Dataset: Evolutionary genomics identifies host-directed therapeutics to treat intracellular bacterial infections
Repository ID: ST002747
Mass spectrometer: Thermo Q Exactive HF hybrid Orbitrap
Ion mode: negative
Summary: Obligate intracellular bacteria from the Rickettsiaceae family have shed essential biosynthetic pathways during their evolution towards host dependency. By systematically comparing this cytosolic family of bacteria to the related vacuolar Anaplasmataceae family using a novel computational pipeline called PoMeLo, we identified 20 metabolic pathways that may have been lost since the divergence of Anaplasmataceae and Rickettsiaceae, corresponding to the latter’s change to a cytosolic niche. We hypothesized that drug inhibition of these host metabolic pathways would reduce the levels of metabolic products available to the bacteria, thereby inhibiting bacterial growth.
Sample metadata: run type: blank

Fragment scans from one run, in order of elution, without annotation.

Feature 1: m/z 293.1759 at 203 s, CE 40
96.9590:195 136.0886:250 192.1158:193 193.1595:549 220.1460:563 221.1543:999 236.1057:622 249.1858:135 274.8815:95 293.1767:665

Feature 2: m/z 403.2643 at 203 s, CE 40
148.9386:30 152.9079:34 163.1102:31 177.1280:51 179.9212:28 227.1441:37 301.7899:170 403.2638:999

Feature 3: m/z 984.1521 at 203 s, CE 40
96.2197:999 170.1570:993 224.8843:950 618.9985:928

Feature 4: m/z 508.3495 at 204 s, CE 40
56.9799:145 61.9871:999 64.0628:165 76.9564:171 80.0081:154 120.1181:168 141.0183:158 297.8340:171 301.7960:637 371.8351:169

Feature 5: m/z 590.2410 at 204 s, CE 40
68.9948:843 112.9846:999 137.9164:200 170.1730:204 301.7840:279 424.2957:226 512.6518:246 581.2628:223 584.2841:226

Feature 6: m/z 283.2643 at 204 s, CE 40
283.1918:7 283.2643:999

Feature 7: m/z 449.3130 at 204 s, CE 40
296.2377:425 301.7837:999 351.4137:417 371.2367:402

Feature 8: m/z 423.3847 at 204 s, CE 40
84.9848:66 241.9657:79 251.2795:68 254.8786:91 301.7941:139 423.3842:999

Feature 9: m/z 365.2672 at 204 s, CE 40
59.0127:241 123.0449:98 227.0788:98 283.2646:999 290.9876:104 301.7833:132 365.2683:308

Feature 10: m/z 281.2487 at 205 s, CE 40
107.0537:6 281.2485:999

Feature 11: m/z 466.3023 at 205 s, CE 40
53.0130:290 61.9873:999 92.9620:257 227.9447:279 242.7802:264 301.7883:554

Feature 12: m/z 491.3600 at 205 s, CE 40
70.3537:728 74.1875:839 85.6375:803 132.8078:862 174.3397:783 263.5745:792 274.9079:814 356.3912:999
